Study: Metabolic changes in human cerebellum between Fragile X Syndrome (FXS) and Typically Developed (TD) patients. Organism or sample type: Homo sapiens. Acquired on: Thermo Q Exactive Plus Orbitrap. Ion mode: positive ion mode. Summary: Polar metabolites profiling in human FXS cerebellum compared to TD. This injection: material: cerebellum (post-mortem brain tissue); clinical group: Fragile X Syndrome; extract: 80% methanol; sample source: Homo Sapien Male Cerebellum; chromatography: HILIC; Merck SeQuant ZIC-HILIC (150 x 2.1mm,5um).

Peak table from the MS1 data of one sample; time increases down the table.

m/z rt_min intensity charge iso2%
117.960 1.05 1.9e4 - -
297.160 1.05 1.8e4 - -
482.405 1.05 1.7e4 - -
198.128 1.08 1.5e4 - -
114.970 1.08 1.5e4 - -
89.073 1.10 2.7e4 - -
200.128 1.10 2.5e4 - -
308.279 1.10 2.3e4 - -
112.018 1.10 2.1e4 - -
193.122 1.10 1.9e4 - -
100.040 1.10 1.8e4 - -
208.133 1.10 1.4e4 - -
610.576 1.13 2.2e4 - -
881.835 1.13 2.2e4 - -
156.077 1.13 2.1e4 - -
104.037 1.13 2.0e4 - -
544.457 1.13 1.7e4 - -
198.185 1.15 2.5e4 - -
319.054 1.15 2.4e4 - -
173.165 1.15 1.8e4 - -
240.171 1.15 1.7e4 - -
86.084 1.15 1.7e4 - -
226.180 1.18 3.1e4 - -
430.281 1.18 2.6e4 - -
126.066 1.18 2.3e4 - -
174.112 1.18 2.3e4 - -
99.100 1.18 2.1e4 - -
168.113 1.18 1.8e4 - -
180.138 1.18 1.6e4 - -
377.229 1.20 2.9e4 - -
150.007 1.20 2.4e4 - -
533.540 1.20 2.3e4 - -
681.483 1.20 1.8e4 - -
184.170 1.20 1.7e4 - -
139.087 1.20 1.7e4 - -
252.049 1.23 1.4e4 - -
231.134 1.25 2.4e4 - -
150.128 1.25 2.1e4 - -
244.227 1.25 2.0e4 - -
219.186 1.25 1.7e4 - -
